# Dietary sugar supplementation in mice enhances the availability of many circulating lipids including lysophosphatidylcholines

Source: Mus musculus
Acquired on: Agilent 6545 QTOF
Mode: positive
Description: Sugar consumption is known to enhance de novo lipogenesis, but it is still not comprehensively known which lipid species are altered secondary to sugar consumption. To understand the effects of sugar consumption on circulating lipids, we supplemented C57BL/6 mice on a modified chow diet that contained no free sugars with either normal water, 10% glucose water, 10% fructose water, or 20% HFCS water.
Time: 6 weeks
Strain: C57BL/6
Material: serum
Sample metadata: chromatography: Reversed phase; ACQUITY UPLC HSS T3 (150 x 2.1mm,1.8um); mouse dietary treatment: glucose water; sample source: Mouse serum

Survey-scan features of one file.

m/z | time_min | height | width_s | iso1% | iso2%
352.3 | 7.24 | 4.1e2 | 4 | - | -
760.5 | 7.25 | 4.7e2 | 74 | - | -
484.4 | 7.27 | 3.4e2 | 7 | - | -
632.8 | 7.27 | 3.1e2 | 7 | - | -
788.6 | 7.28 | 7.0e2 | 3 | - | -
214.9 | 7.29 | 3.8e2 | 4 | - | -
610.8 | 7.29 | 3.4e2 | 5 | - | -
672.4 | 7.29 | 3.2e2 | 9 | - | -
528.4 | 7.30 | 3.9e2 | 19 | - | -
456.8 | 7.30 | 3.2e2 | 3 | - | -
1342.7 | 7.32 | 3.2e2 | 6 | - | -
748.8 | 7.33 | 8.6e2 | 30 | - | -
672.5 | 7.33 | 3.8e2 | 6 | - | -
788.6 | 7.35 | 1.5e3 | 4 | - | -
484.4 | 7.35 | 3.0e2 | 8 | - | -
628.5 | 7.40 | 4.3e2 | 6 | - | -
390.3 | 7.40 | 3.2e2 | 7 | - | -
727.4 | 7.41 | 8.0e2 | 8 | - | -
788.6 | 7.42 | 2.1e3 | 10 | - | -
752.4 | 7.42 | 2.1e3 | 7 | 38 | -
696.4 | 7.42 | 5.1e2 | 8 | - | -
835.3 | 7.42 | 4.5e2 | 6 | - | -
813.3 | 7.42 | 3.1e2 | 5 | - | -
711.4 | 7.43 | 5.5e2 | 4 | - | -
892.5 | 7.43 | 4.0e2 | 43 | - | -
847.5 | 7.44 | 4.2e2 | 6 | - | -
581.2 | 7.44 | 3.5e2 | 5 | - | -
710.4 | 7.45 | 1.3e3 | 8 | 46 | -
1360.7 | 7.45 | 6.2e2 | 4 | 54 | -
1290.6 | 7.45 | 4.8e2 | 5 | 58 | -
657.3 | 7.45 | 1.1e3 | 8 | - | -
676.3 | 7.45 | 1.0e3 | 7 | 53 | -
697.3 | 7.45 | 7.2e2 | 8 | 44 | -
741.4 | 7.45 | 4.9e2 | 7 | - | -
672.5 | 7.45 | 4.0e2 | 10 | - | -
888.5 | 7.45 | 3.5e2 | 4 | - | -
918.6 | 7.46 | 1.1e3 | 8 | 61 | -
789.6 | 7.46 | 8.9e2 | 14 | - | -
874.5 | 7.46 | 5.6e2 | 6 | - | -
341.3 | 7.50 | 4.6e2 | 8 | - | -
680.3 | 7.52 | 4.4e2 | 6 | - | -
788.6 | 7.54 | 1.2e3 | 3 | - | -
550.4 | 7.55 | 1.1e3 | 8 | 41 | -
504.3 | 7.55 | 8.5e2 | 7 | 37 | -
622.4 | 7.55 | 3.3e2 | 8 | - | -
678.5 | 7.56 | 3.2e2 | 7 | - | -
214.9 | 7.58 | 3.4e2 | 4 | - | -
628.5 | 7.59 | 5.3e2 | 6 | - | -
1122.7 | 7.60 | 4.1e2 | 34 | - | -
484.4 | 7.60 | 3.5e2 | 12 | - | -
572.4 | 7.60 | 3.3e2 | 11 | - | -
283.3 | 7.61 | 1.8e3 | 48 | - | -
908.6 | 7.61 | 3.9e2 | 5 | - | -
788.6 | 7.61 | 3.4e2 | 4 | - | -
716.4 | 7.62 | 4.1e2 | 56 | - | -
412.9 | 7.64 | 4.2e2 | 30 | - | -
236.9 | 7.64 | 3.4e2 | 5 | - | -
836.8 | 7.64 | 3.2e2 | 5 | - | -
265.3 | 7.64 | 3.0e2 | 11 | - | -
748.8 | 7.66 | 7.6e2 | 10 | - | -
431.4 | 7.66 | 5.8e2 | 4 | - | -
1166.7 | 7.66 | 4.3e2 | 34 | - | -
430.4 | 7.67 | 1.2e3 | 8 | - | -
473.4 | 7.67 | 4.2e2 | 22 | - | -
820.5 | 7.67 | 3.4e2 | 14 | - | -
672.4 | 7.69 | 3.5e2 | 4 | - | -
584.5 | 7.69 | 6.5e2 | 17 | - | -
660.8 | 7.70 | 3.2e2 | 5 | - | -
434.8 | 7.71 | 3.7e2 | 27 | - | -
528.4 | 7.74 | 3.9e2 | 21 | - | -
265.3 | 7.76 | 3.9e2 | 2 | - | -
456.8 | 7.76 | 3.1e2 | 6 | - | -
1100.8 | 7.78 | 3.6e2 | 3 | - | -
804.5 | 7.79 | 5.2e2 | 240 | - | -
792.8 | 7.80 | 7.9e2 | 124 | - | -
616.5 | 7.80 | 4.1e2 | 18 | - | -
214.9 | 7.80 | 3.3e2 | 8 | - | -
660.7 | 7.81 | 3.6e2 | 5 | - | -
610.8 | 7.82 | 3.4e2 | 13 | - | -
748.8 | 7.83 | 7.4e2 | 2 | - | -
672.4 | 7.84 | 3.2e2 | 5 | - | -
540.4 | 7.84 | 6.8e2 | 17 | - | -
496.4 | 7.85 | 8.7e2 | 15 | - | -
864.5 | 7.87 | 3.1e2 | 12 | - | -
588.8 | 7.87 | 3.1e2 | 3 | - | -
285.2 | 7.90 | 5.7e2 | 7 | - | -
1012.7 | 7.94 | 3.1e2 | 9 | - | -
572.4 | 7.98 | 3.2e2 | 21 | - | -
452.4 | 7.99 | 7.6e2 | 15 | - | -
892.5 | 7.99 | 3.3e2 | 4 | - | -
430.4 | 8.00 | 3.8e2 | 9 | - | -
236.9 | 8.00 | 3.3e2 | 8 | - | -
632.8 | 8.00 | 3.2e2 | 4 | - | -
660.7 | 8.02 | 3.0e2 | 11 | - | -
340.3 | 8.03 | 4.3e2 | 4 | - | -
214.9 | 8.03 | 3.1e2 | 7 | - | -
908.6 | 8.04 | 3.3e2 | 4 | - | -
848.7 | 8.06 | 3.9e2 | 10 | - | -
336.3 | 8.08 | 1.1e3 | 7 | 29 | -
354.3 | 8.09 | 1.7e3 | 6 | 26 | -
442.4 | 8.09 | 5.6e2 | 6 | - | -
412.9 | 8.09 | 5.4e2 | 116 | - | -
455.5 | 8.09 | 5.1e2 | 9 | - | -
398.4 | 8.09 | 3.8e2 | 6 | - | -
376.3 | 8.10 | 1.2e3 | 8 | 23 | -
212.2 | 8.10 | 3.8e2 | 5 | - | -
528.9 | 8.10 | 3.3e2 | 6 | - | -
892.5 | 8.11 | 3.2e2 | 2 | - | -
847.7 | 8.12 | 1.1e3 | 14 | - | -
792.8 | 8.12 | 7.4e2 | 45 | - | -
1122.7 | 8.13 | 4.4e2 | 52 | - | -
540.4 | 8.13 | 3.7e2 | 6 | - | -
1166.7 | 8.13 | 3.1e2 | 10 | - | -
1012.7 | 8.13 | 3.1e2 | 8 | - | -
632.8 | 8.16 | 4.0e2 | 3 | - | -
214.9 | 8.18 | 3.5e2 | 8 | - | -
264.9 | 8.20 | 5.2e2 | 52 | - | -
484.4 | 8.21 | 3.7e2 | 8 | - | -
298.3 | 8.23 | 6.8e2 | 10 | - | -
626.4 | 8.23 | 4.0e2 | 5 | - | -
716.4 | 8.23 | 3.7e2 | 38 | - | -
748.8 | 8.24 | 8.4e2 | 29 | - | -
442.4 | 8.24 | 3.4e2 | 5 | - | -
496.4 | 8.26 | 3.7e2 | 6 | - | -
434.8 | 8.27 | 3.7e2 | 16 | - | -
632.8 | 8.27 | 3.5e2 | 16 | - | -
758.6 | 8.29 | 4.3e2 | 7 | - | -
660.7 | 8.30 | 4.6e2 | 16 | - | -
733.5 | 8.30 | 3.9e2 | 6 | - | -
616.5 | 8.30 | 3.3e2 | 10 | - | -
270.3 | 8.32 | 8.5e2 | 6 | - | -
748.8 | 8.34 | 7.4e2 | 2 | - | -
836.8 | 8.34 | 3.8e2 | 37 | - | -
660.8 | 8.37 | 3.1e2 | 7 | - | -
572.4 | 8.37 | 3.8e2 | 3 | - | -
257.3 | 8.38 | 3.9e2 | 15 | - | -
714.5 | 8.41 | 6.7e2 | 7 | 54 | -
711.5 | 8.41 | 5.9e2 | 6 | - | -
712.0 | 8.41 | 4.0e2 | 4 | - | -
528.4 | 8.42 | 3.6e2 | 14 | - | -
370.4 | 8.42 | 3.9e2 | 17 | - | -
1012.7 | 8.45 | 3.3e2 | 4 | - | -
660.7 | 8.47 | 4.4e2 | 9 | - | -
689.5 | 8.47 | 7.0e2 | 7 | - | -
690.0 | 8.47 | 5.2e2 | 6 | - | -
610.8 | 8.47 | 3.7e2 | 17 | - | -
892.5 | 8.48 | 4.3e2 | 5 | - | -
528.4 | 8.48 | 3.2e2 | 6 | - | -
667.5 | 8.54 | 8.9e2 | 6 | 40 | -
670.5 | 8.56 | 9.2e2 | 7 | 41 | -
466.4 | 8.56 | 4.6e2 | 3 | - | -
668.0 | 8.57 | 7.3e2 | 7 | - | -
804.5 | 8.57 | 5.1e2 | 147 | - | -
466.4 | 8.58 | 3.6e2 | 6 | - | -
408.4 | 8.60 | 3.1e2 | 2 | - | -
572.4 | 8.61 | 3.2e2 | 20 | - | -
645.5 | 8.61 | 1.1e3 | 6 | 36 | -
660.8 | 8.61 | 4.3e2 | 17 | - | -
892.5 | 8.61 | 3.1e2 | 3 | - | -
646.0 | 8.62 | 9.2e2 | 5 | - | -
257.3 | 8.62 | 3.3e2 | 8 | - | -
748.8 | 8.63 | 7.3e2 | 12 | - | -
461.9 | 8.65 | 5.7e2 | 12 | - | -
461.4 | 8.67 | 8.3e2 | 13 | - | -
453.4 | 8.67 | 4.5e2 | 6 | - | -
528.4 | 8.68 | 3.5e2 | 5 | - | -
626.5 | 8.69 | 7.7e2 | 7 | - | -
452.9 | 8.71 | 5.7e2 | 14 | - | -
616.5 | 8.71 | 3.1e2 | 9 | - | -
623.5 | 8.72 | 8.9e2 | 7 | 36 | -
624.0 | 8.72 | 8.4e2 | 7 | - | -
398.4 | 8.76 | 7.9e2 | 12 | 30 | -
265.3 | 8.76 | 3.5e2 | 5 | - | -
283.3 | 8.77 | 1.9e3 | 64 | - | -
563.6 | 8.77 | 6.3e2 | 108 | - | -
892.5 | 8.77 | 3.2e2 | 12 | - | -
601.4 | 8.79 | 1.1e3 | 6 | 34 | -
748.8 | 8.81 | 5.6e2 | 3 | - | -
326.3 | 8.81 | 1.7e3 | 6 | 30 | -
601.9 | 8.82 | 6.8e2 | 8 | - | -
257.3 | 8.82 | 4.8e2 | 20 | - | -
582.5 | 8.83 | 7.5e2 | 6 | - | -
370.4 | 8.84 | 3.7e2 | 10 | - | -
434.8 | 8.85 | 3.7e2 | 35 | - | -
908.6 | 8.86 | 3.0e2 | 5 | - | -
410.4 | 8.86 | 3.3e2 | 5 | - | -
792.8 | 8.87 | 8.2e2 | 69 | - | -
660.6 | 8.87 | 3.8e2 | 11 | - | -
579.4 | 8.88 | 1.2e3 | 7 | 30 | -
579.9 | 8.88 | 7.2e2 | 7 | - | -
748.8 | 8.91 | 7.6e2 | 9 | - | -
424.3 | 8.91 | 5.4e2 | 8 | - | -
610.8 | 8.91 | 3.6e2 | 14 | - | -
228.2 | 8.92 | 1.1e3 | 7 | 22 | -
487.4 | 8.92 | 8.2e2 | 7 | 48 | -
848.5 | 8.92 | 4.4e2 | 59 | - | -
528.4 | 8.92 | 4.1e2 | 9 | - | -
250.2 | 8.92 | 4.1e2 | 3 | - | -
408.3 | 8.93 | 2.0e3 | 6 | 27 | -
193.2 | 8.93 | 5.2e2 | 6 | - | -
1166.7 | 8.93 | 4.0e2 | 28 | - | -
266.2 | 8.93 | 3.4e2 | 3 | - | -
283.3 | 8.94 | 1.7e3 | 6 | - | -
211.2 | 8.94 | 4.5e2 | 5 | - | -
458.4 | 8.95 | 6.6e2 | 6 | - | -
557.9 | 8.96 | 6.5e2 | 7 | - | -
557.4 | 8.97 | 1.2e3 | 5 | - | -
572.4 | 8.97 | 3.9e2 | 11 | - | -
660.8 | 8.99 | 3.7e2 | 12 | - | -
538.4 | 9.00 | 4.2e2 | 5 | - | -
597.4 | 9.00 | 6.9e2 | 6 | 42 | -
716.4 | 9.00 | 3.7e2 | 36 | - | -
219.2 | 9.03 | 3.6e2 | 4 | - | -
618.3 | 9.03 | 3.1e2 | 3 | - | -
1122.7 | 9.05 | 3.1e2 | 6 | - | -
588.8 | 9.05 | 3.1e2 | 6 | - | -
535.4 | 9.06 | 8.1e2 | 4 | - | -
1012.7 | 9.06 | 3.7e2 | 34 | - | -
610.8 | 9.06 | 3.4e2 | 11 | - | -
535.9 | 9.08 | 6.0e2 | 8 | - | -
529.4 | 9.08 | 5.0e2 | 7 | - | -
632.8 | 9.08 | 3.3e2 | 8 | - | -
574.4 | 9.09 | 8.5e2 | 7 | 38 | -
214.9 | 9.10 | 4.1e2 | 11 | - | -
236.9 | 9.10 | 3.2e2 | 5 | - | -
748.8 | 9.14 | 6.6e2 | 10 | - | -
616.5 | 9.15 | 3.4e2 | 13 | - | -
1122.7 | 9.15 | 3.1e2 | 6 | - | -
513.4 | 9.16 | 7.5e2 | 6 | - | -
513.9 | 9.17 | 5.1e2 | 6 | - | -
481.9 | 9.18 | 6.0e2 | 12 | - | -
484.4 | 9.18 | 3.3e2 | 6 | - | -
490.4 | 9.20 | 1.8e3 | 13 | - | -
1166.7 | 9.20 | 3.0e2 | 2 | - | -
482.4 | 9.22 | 3.8e2 | 10 | - | -
214.9 | 9.23 | 4.2e2 | 7 | - | -
490.9 | 9.24 | 1.3e3 | 12 | - | -
660.7 | 9.24 | 3.8e2 | 13 | - | -
892.5 | 9.25 | 3.6e2 | 17 | - | -
858.7 | 9.26 | 3.1e2 | 4 | - | -
963.7 | 9.27 | 1.8e3 | 13 | 42 | 19
491.4 | 9.28 | 9.7e2 | 8 | - | -
257.3 | 9.29 | 3.3e2 | 17 | - | -
528.4 | 9.29 | 3.2e2 | 5 | - | -
678.5 | 9.30 | 4.9e2 | 22 | - | -
660.7 | 9.32 | 3.5e2 | 8 | - | -
236.9 | 9.32 | 3.5e2 | 4 | - | -
908.6 | 9.34 | 3.6e2 | 3 | - | -
616.5 | 9.34 | 3.3e2 | 12 | - | -
434.8 | 9.36 | 3.8e2 | 23 | - | -
469.4 | 9.38 | 4.6e2 | 5 | - | -
456.8 | 9.38 | 4.0e2 | 12 | - | -
920.7 | 9.39 | 5.0e2 | 5 | - | -
748.8 | 9.39 | 7.4e2 | 7 | - | -
1122.7 | 9.39 | 3.2e2 | 14 | - | -
1166.7 | 9.40 | 3.8e2 | 6 | - | -
528.4 | 9.41 | 3.9e2 | 3 | - | -
430.4 | 9.44 | 1.6e3 | 5 | 26 | -
221.2 | 9.44 | 5.5e2 | 6 | - | -
175.1 | 9.44 | 3.9e2 | 3 | - | -
610.8 | 9.44 | 3.3e2 | 2 | - | -
487.4 | 9.45 | 1.0e3 | 7 | 49 | -
424.3 | 9.45 | 6.2e2 | 6 | - | -
572.4 | 9.45 | 3.8e2 | 10 | - | -
193.2 | 9.46 | 5.3e2 | 7 | - | -
408.3 | 9.47 | 2.0e3 | 7 | 25 | -
430.4 | 9.47 | 1.2e3 | 8 | 34 | -
250.2 | 9.47 | 7.4e2 | 6 | - | -
198.2 | 9.47 | 5.0e2 | 4 | - | -
244.2 | 9.47 | 4.7e2 | 5 | - | -
266.2 | 9.47 | 3.6e2 | 2 | - | -
226.2 | 9.48 | 4.9e2 | 7 | - | -
228.2 | 9.49 | 1.3e3 | 8 | - | -
209.2 | 9.49 | 3.4e2 | 4 | - | -
704.5 | 9.49 | 3.1e2 | 5 | - | -
540.3 | 9.49 | 7.3e2 | 6 | - | -
554.3 | 9.49 | 5.3e2 | 5 | - | -
474.4 | 9.50 | 1.1e3 | 8 | - | -
748.8 | 9.50 | 6.0e2 | 4 | - | -
211.2 | 9.50 | 4.9e2 | 6 | - | -
876.7 | 9.51 | 4.7e2 | 8 | - | -
265.3 | 9.51 | 3.6e2 | 2 | - | -
334.3 | 9.53 | 5.2e2 | 6 | - | -
453.2 | 9.53 | 4.6e2 | 7 | - | -
724.4 | 9.55 | 6.6e2 | 6 | 55 | -
748.8 | 9.55 | 6.0e2 | 5 | - | -
716.4 | 9.55 | 4.1e2 | 15 | - | -
738.5 | 9.59 | 3.2e2 | 2 | - | -
748.8 | 9.63 | 6.6e2 | 7 | - | -
832.6 | 9.63 | 5.8e2 | 7 | 48 | -
423.3 | 9.63 | 3.3e2 | 9 | - | -
726.8 | 9.64 | 3.5e2 | 15 | - | -
1166.7 | 9.64 | 3.1e2 | 9 | - | -
660.8 | 9.66 | 4.4e2 | 20 | - | -
704.5 | 9.67 | 3.8e2 | 10 | - | -
528.4 | 9.68 | 3.7e2 | 11 | - | -
703.5 | 9.69 | 3.5e2 | 7 | - | -
788.6 | 9.70 | 4.0e2 | 3 | - | -
257.3 | 9.70 | 3.5e2 | 5 | - | -
448.4 | 9.72 | 4.5e2 | 4 | - | -
788.6 | 9.73 | 6.2e2 | 5 | 56 | -
453.3 | 9.73 | 3.6e2 | 6 | - | -
1144.7 | 9.73 | 3.3e2 | 8 | - | -
510.9 | 9.73 | 6.1e2 | 12 | - | -
748.8 | 9.73 | 5.4e2 | 4 | - | -
334.3 | 9.73 | 4.3e2 | 2 | - | -
519.9 | 9.74 | 2.1e3 | 13 | - | -
1021.8 | 9.74 | 1.9e3 | 13 | 34 | -
848.5 | 9.74 | 3.9e2 | 45 | - | -
610.8 | 9.74 | 3.1e2 | 4 | - | -
484.4 | 9.75 | 3.4e2 | 4 | - | -
540.3 | 9.77 | 5.0e2 | 6 | - | -
554.3 | 9.77 | 3.1e2 | 4 | - | -
724.4 | 9.80 | 2.0e3 | 6 | 44 | -
637.3 | 9.80 | 5.4e2 | 6 | - | -
654.3 | 9.81 | 1.7e3 | 6 | 36 | -
659.3 | 9.81 | 7.3e2 | 5 | - | -
738.4 | 9.82 | 1.3e3 | 6 | 47 | -
655.3 | 9.82 | 6.4e2 | 6 | - | -
641.5 | 9.82 | 5.3e2 | 6 | - | -
716.4 | 9.82 | 4.1e2 | 16 | - | -
638.0 | 9.83 | 3.7e2 | 4 | - | -
748.8 | 9.85 | 6.3e2 | 9 | - | -
744.6 | 9.90 | 5.6e2 | 8 | - | -
660.0 | 9.93 | 4.2e2 | 13 | - | -
214.9 | 9.93 | 3.1e2 | 7 | - | -
792.8 | 9.96 | 7.2e2 | 22 | - | -
638.0 | 9.96 | 4.4e2 | 10 | - | -
726.8 | 9.96 | 3.5e2 | 6 | - | -
700.5 | 9.97 | 4.5e2 | 3 | - | -
434.8 | 9.97 | 4.0e2 | 26 | - | -
1012.7 | 9.97 | 3.7e2 | 6 | - | -
1144.7 | 9.98 | 3.8e2 | 12 | - | -
681.5 | 9.99 | 3.9e2 | 24 | 68 | -
700.6 | 10.00 | 5.5e2 | 5 | - | -
924.8 | 10.05 | 3.4e2 | 4 | - | -
528.4 | 10.06 | 3.7e2 | 10 | - | -
716.4 | 10.07 | 3.3e2 | 12 | - | -
610.8 | 10.08 | 3.5e2 | 3 | - | -
792.1 | 10.12 | 4.1e2 | 5 | - | -
496.4 | 10.12 | 3.6e2 | 5 | - | -
571.4 | 10.12 | 3.9e2 | 6 | - | -
703.5 | 10.13 | 3.9e2 | 27 | - | -
791.6 | 10.14 | 3.3e2 | 9 | - | -
484.4 | 10.15 | 3.1e2 | 23 | - | -
431.3 | 10.16 | 1.3e3 | 4 | 37 | -
430.4 | 10.16 | 9.3e2 | 12 | 42 | -
563.6 | 10.16 | 5.8e2 | 15 | - | -
656.5 | 10.16 | 5.6e2 | 6 | - | -
453.3 | 10.17 | 7.1e2 | 2 | - | -
748.8 | 10.17 | 6.3e2 | 4 | - | -
410.3 | 10.17 | 5.0e2 | 2 | - | -
257.2 | 10.17 | 3.6e2 | 2 | - | -
409.3 | 10.17 | 1.0e3 | 4 | - | -
472.4 | 10.18 | 4.7e2 | 8 | - | -
770.1 | 10.18 | 4.6e2 | 7 | - | -
477.4 | 10.18 | 3.5e2 | 5 | - | -
396.9 | 10.19 | 2.0e3 | 385 | - | -
458.4 | 10.19 | 8.1e2 | 6 | - | -
305.3 | 10.19 | 6.9e2 | 8 | - | -
748.8 | 10.19 | 6.6e2 | 2 | - | -
769.5 | 10.19 | 6.2e2 | 7 | - | -
302.2 | 10.19 | 5.5e2 | 7 | - | -
610.8 | 10.19 | 4.4e2 | 9 | - | -
280.3 | 10.20 | 1.5e3 | 6 | 28 | -
792.8 | 10.20 | 9.3e2 | 5 | - | -
814.8 | 10.20 | 6.5e2 | 43 | - | -
228.2 | 10.20 | 5.0e2 | 10 | - | -
278.2 | 10.20 | 4.7e2 | 7 | - | -
279.2 | 10.20 | 4.7e2 | 6 | - | -
632.8 | 10.20 | 4.6e2 | 12 | - | -
266.2 | 10.20 | 3.2e2 | 6 | - | -
968.8 | 10.21 | 7.1e2 | 12 | - | -
265.3 | 10.21 | 5.4e2 | 12 | - | -
892.5 | 10.21 | 3.1e2 | 5 | - | -
1034.7 | 10.21 | 3.1e2 | 5 | - | -
830.7 | 10.21 | 3.1e2 | 4 | - | -
202.9 | 10.22 | 1.1e3 | 21 | - | -
456.8 | 10.22 | 5.4e2 | 31 | - | -
549.9 | 10.22 | 4.6e2 | 24 | - | -
1012.7 | 10.22 | 4.0e2 | 22 | - | -
1122.7 | 10.22 | 3.9e2 | 4 | - | -
1166.7 | 10.22 | 3.5e2 | 8 | - | -
295.2 | 10.22 | 3.2e2 | 3 | - | -
594.8 | 10.22 | 1.6e3 | 55 | - | -
770.8 | 10.22 | 1.1e3 | 16 | - | -
434.8 | 10.22 | 5.9e2 | 14 | - | -
451.3 | 10.22 | 5.5e2 | 6 | - | -
990.7 | 10.22 | 5.1e2 | 30 | - | -
924.8 | 10.22 | 4.3e2 | 8 | - | -
250.2 | 10.22 | 4.2e2 | 4 | - | -
326.3 | 10.22 | 3.7e2 | 4 | - | -
808.8 | 10.22 | 3.6e2 | 5 | - | -
408.3 | 10.23 | 1.1e3 | 9 | - | -
412.9 | 10.23 | 5.7e2 | 8 | - | -
214.9 | 10.23 | 5.1e2 | 9 | - | -
301.2 | 10.24 | 5.9e2 | 8 | - | -
236.9 | 10.24 | 5.7e2 | 14 | - | -
588.8 | 10.24 | 3.9e2 | 6 | - | -
726.9 | 10.24 | 3.7e2 | 14 | - | -
